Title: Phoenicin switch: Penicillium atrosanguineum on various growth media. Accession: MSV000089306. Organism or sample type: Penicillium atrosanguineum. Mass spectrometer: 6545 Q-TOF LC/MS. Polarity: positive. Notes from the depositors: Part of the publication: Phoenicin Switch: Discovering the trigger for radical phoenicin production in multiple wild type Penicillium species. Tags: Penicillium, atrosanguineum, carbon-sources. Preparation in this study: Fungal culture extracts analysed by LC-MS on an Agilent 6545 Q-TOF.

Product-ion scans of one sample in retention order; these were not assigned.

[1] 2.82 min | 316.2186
86.097 35
132.102 12
157.133 81
185.128 100
203.140 11
245.186 6
316.222 7

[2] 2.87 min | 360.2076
86.096 11
132.102 8
157.133 3
162.113 5
176.093 4
185.164 3
201.123 100
202.123 3
213.159 4
229.118 73
245.186 4
342.202 8

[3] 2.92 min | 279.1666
86.097 100
120.081 26
166.086 17
279.171 20

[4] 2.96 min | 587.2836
131.081 2
173.094 7
191.104 2
285.144 16
303.155 27
475.239 31
476.236 1
498.754 1
569.280 10
587.292 100

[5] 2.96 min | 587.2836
114.054 4
131.081 15
173.092 65
191.103 38
285.145 100
286.148 4
303.156 52
397.197 3
475.241 18
569.277 7
587.287 4

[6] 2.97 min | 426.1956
56.049 3
70.065 38
120.079 10
136.075 12
141.103 5
188.039 3
217.133 38
218.132 5
233.132 4
245.128 77
279.133 100
301.965 4
305.121 3
311.134 6
315.035 5
385.021 4

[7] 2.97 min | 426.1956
70.065 72
86.096 4
98.059 9
120.080 18
182.082 6
217.134 31
245.128 8
279.133 100
426.200 5

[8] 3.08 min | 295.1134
85.065 6
259.097 17
277.107 100
295.117 75

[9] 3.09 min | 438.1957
107.049 6
122.074 6
136.087 11
137.094 13
138.066 11
138.103 27
150.066 6
152.081 13
164.082 100
165.089 9
166.098 92
167.104 29
273.113 11
312.123 4
325.107 5
326.137 6
410.207 8
438.202 31

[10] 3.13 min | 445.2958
72.080 16
187.143 3
197.128 7
215.139 11
231.171 74
296.197 63
314.208 10
332.219 3
427.292 7
445.302 100

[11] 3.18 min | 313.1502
120.081 100
166.085 10
313.154 23

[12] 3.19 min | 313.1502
120.081 100
166.086 13
313.155 22

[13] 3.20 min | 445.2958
72.080 22
187.144 5
197.129 3
201.123 5
215.139 15
231.170 89
296.196 81
314.208 13
332.216 4
427.290 11
445.301 100

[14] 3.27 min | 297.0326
145.085 5
149.059 2
155.033 8
195.109 3
198.114 2
219.066 3
241.037 4
247.062 10
256.093 43
259.057 3
269.031 6
297.035 100

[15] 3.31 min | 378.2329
72.079 3
86.096 14
166.085 6
185.164 55
213.159 100
233.163 4
261.160 6
265.153 5

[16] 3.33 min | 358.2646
86.096 25
132.101 4
199.180 59
227.175 100
245.186 10
358.269 10

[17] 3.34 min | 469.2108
84.044 4
130.050 43
147.076 100
287.128 6
305.138 3
323.148 15

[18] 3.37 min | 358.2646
86.096 26
132.101 3
199.180 78
200.182 4
227.175 100
245.186 13

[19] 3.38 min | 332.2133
86.096 17
131.082 6
132.101 20
159.078 12
174.149 100
272.159 5
314.201 5
332.213 5

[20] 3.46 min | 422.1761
192.064 29
353.111 15
354.116 1
422.182 100

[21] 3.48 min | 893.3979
136.035 4
279.095 3
307.126 49
325.136 5
437.183 3
479.209 3
497.220 3
591.261 55
609.273 84
610.274 4
781.358 4
893.410 100

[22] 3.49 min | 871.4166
173.092 10
267.132 4
285.144 40
303.154 17
457.229 9
475.238 11
569.281 41
587.290 33
759.376 100
760.378 6
853.418 35
871.429 95

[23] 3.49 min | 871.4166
96.045 3
112.075 4
114.054 9
128.070 3
131.081 23
155.081 4
173.092 53
191.103 11
267.132 9
285.144 100
303.156 12
569.280 14

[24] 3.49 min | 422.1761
192.065 100
353.112 54
354.119 7

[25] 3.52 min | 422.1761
192.064 100
247.144 4
353.112 62
354.118 9

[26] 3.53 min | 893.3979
136.039 3
290.120 2
307.126 33
325.135 10
419.180 3
437.187 3
479.211 4
497.213 2
503.233 2
591.261 46
609.273 71
610.279 2
781.357 3
893.410 100

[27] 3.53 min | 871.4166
68.049 5
113.059 3
173.092 17
285.145 36
303.156 18
397.194 4
415.206 3
457.227 13
475.240 11
551.266 4
569.280 62
570.278 4
587.291 39
759.378 100
760.375 4
853.420 43
854.421 5
871.429 79

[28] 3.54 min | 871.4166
114.054 12
131.081 27
155.081 4
158.079 3
173.092 56
191.101 12
267.134 13
285.144 100
303.156 9
379.185 4
397.197 4
475.238 4
569.280 20
853.421 3

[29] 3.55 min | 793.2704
192.064 100
353.111 13
422.182 29

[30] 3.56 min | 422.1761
120.081 1
191.055 1
192.064 24
193.060 1
219.151 1
247.140 2
323.153 1
336.108 1
353.111 13
354.119 3
386.157 2
422.181 100

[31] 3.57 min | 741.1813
44.049 5
112.039 11
354.098 14
372.107 100
373.110 4
610.133 4
630.159 3
723.188 4
741.191 14

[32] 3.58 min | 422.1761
192.064 31
200.109 1
205.072 1
247.144 2
323.160 2
353.111 15
354.119 1
386.157 1
404.172 2
422.182 100

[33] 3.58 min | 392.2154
150.058 5
173.129 7
192.105 100
199.181 4
201.123 12
227.176 9
261.159 3
279.167 4
293.151 17
374.214 4
392.220 16

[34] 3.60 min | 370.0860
44.049 19
96.091 18
112.038 33
203.985 19
226.059 19
255.025 33
280.037 29
281.079 35
283.059 48
296.097 29
299.054 23
309.076 17
314.102 57
324.086 37
325.076 21
342.097 100
355.023 20
370.088 97

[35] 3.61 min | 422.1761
109.100 2
176.089 3
191.056 3
192.063 37
205.070 2
308.095 1
352.014 1
353.110 16
354.121 3
422.181 100

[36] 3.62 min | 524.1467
248.091 4
250.106 5
449.122 100
450.125 5
472.788 3
478.154 4
506.143 41
524.153 18

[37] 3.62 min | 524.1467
57.068 27
123.045 100
219.062 71
220.096 29
229.049 70
258.057 39
274.073 27
283.100 30
284.065 29
299.089 45
311.091 94
313.069 33
339.081 29
344.103 28
360.097 30
403.115 47
421.128 30
449.122 91

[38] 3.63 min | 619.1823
544.159 22
601.181 100

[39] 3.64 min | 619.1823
150.090 5
232.096 7
233.097 3
234.111 22
368.075 26
369.084 33
372.107 4
424.101 4
495.132 5
526.148 21
544.159 73
557.189 5
573.186 5
583.168 9
601.181 100
602.182 5
619.191 12

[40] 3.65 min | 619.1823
544.159 25
601.181 100
602.181 4
619.191 19

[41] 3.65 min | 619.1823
150.092 6
232.097 7
234.112 27
261.160 4
368.076 44
369.081 33
370.093 5
424.106 6
467.141 6
495.140 7
526.149 13
544.159 100
545.159 6
573.190 7
583.173 10
601.178 99
602.184 4
619.189 7

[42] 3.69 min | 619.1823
369.083 3
544.157 29
601.180 100
602.184 3
619.191 30

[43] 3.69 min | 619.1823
232.095 8
234.111 19
250.102 5
303.102 6
323.141 5
368.076 47
369.083 44
370.093 5
371.094 7
372.105 9
495.137 13
526.150 28
544.158 100
545.171 8
557.195 9
583.169 16
601.180 95
602.190 6

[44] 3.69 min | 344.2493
86.096 17
112.073 3
118.087 7
132.102 5
185.165 4
199.180 100
200.177 3
213.159 13
227.174 87
231.170 11

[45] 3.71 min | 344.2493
44.049 3
61.027 3
86.095 21
132.102 5
185.166 8
199.180 100
213.160 9
227.175 96
231.171 8
300.059 4
326.136 4
344.252 18

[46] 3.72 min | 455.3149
136.075 23
183.144 42
203.009 25
211.142 58
227.078 16
227.177 67
229.154 100
231.138 13
235.732 12
245.185 45
281.108 35
283.034 27
285.139 20
324.228 13
340.260 80
342.237 59
391.142 16
437.303 68

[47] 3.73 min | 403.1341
120.044 5
147.057 11
185.103 5
199.088 5
213.100 4
229.095 8
236.120 5
257.092 100
272.130 3
288.117 3
318.128 3
332.105 4
357.143 7
385.129 4

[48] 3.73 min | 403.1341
44.051 7
144.080 7
147.056 30
148.039 12
162.030 10
168.079 14
169.075 100
170.056 10
171.093 14
183.092 57
185.106 7
187.060 7
199.088 7
211.085 51
229.096 48
257.088 9
286.096 13
289.079 7

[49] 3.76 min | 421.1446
132.045 11
147.054 41
156.081 9
158.060 6
167.062 5
168.082 7
169.076 100
171.092 11
173.072 10
183.091 80
184.099 6
185.107 26
187.086 5
205.060 5
211.086 23
229.097 72
286.096 9
288.110 5

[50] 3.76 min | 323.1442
193.050 5
269.117 13
287.128 100
305.139 45

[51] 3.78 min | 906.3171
112.075 2
164.106 3
180.103 2
267.133 5
277.063 5
278.070 3
279.079 3
295.074 2
323.067 3
435.123 4
604.181 4
622.192 17
640.200 5
734.244 7
777.248 2
888.319 19
889.318 2
906.330 100

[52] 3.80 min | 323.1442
193.049 5
269.117 15
287.128 100
305.138 45

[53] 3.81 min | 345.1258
70.066 3
199.181 3
225.218 3
231.167 3
283.132 25
309.109 65
327.119 100
331.050 3
345.130 33

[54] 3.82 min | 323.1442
193.049 4
269.117 13
287.128 100
305.139 44

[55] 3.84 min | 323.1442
193.049 4
269.117 11
287.128 100
305.138 42

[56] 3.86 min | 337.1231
255.100 3
273.112 4
283.097 5
301.107 32
319.118 100

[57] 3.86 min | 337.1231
81.070 3
175.040 4
189.018 15
203.033 6
217.050 5
255.101 30
257.116 4
265.086 3
273.112 20
283.096 39
301.107 100
319.118 41

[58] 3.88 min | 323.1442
95.085 4
109.101 3
175.039 13
187.039 3
189.055 5
217.049 3
259.132 4
269.117 20
287.128 100
305.138 4

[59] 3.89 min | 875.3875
307.126 42
419.177 7
479.211 5
591.264 100
592.265 4
858.398 3

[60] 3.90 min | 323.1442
175.040 4
193.050 5
259.133 4
269.117 13
287.128 100
305.139 65
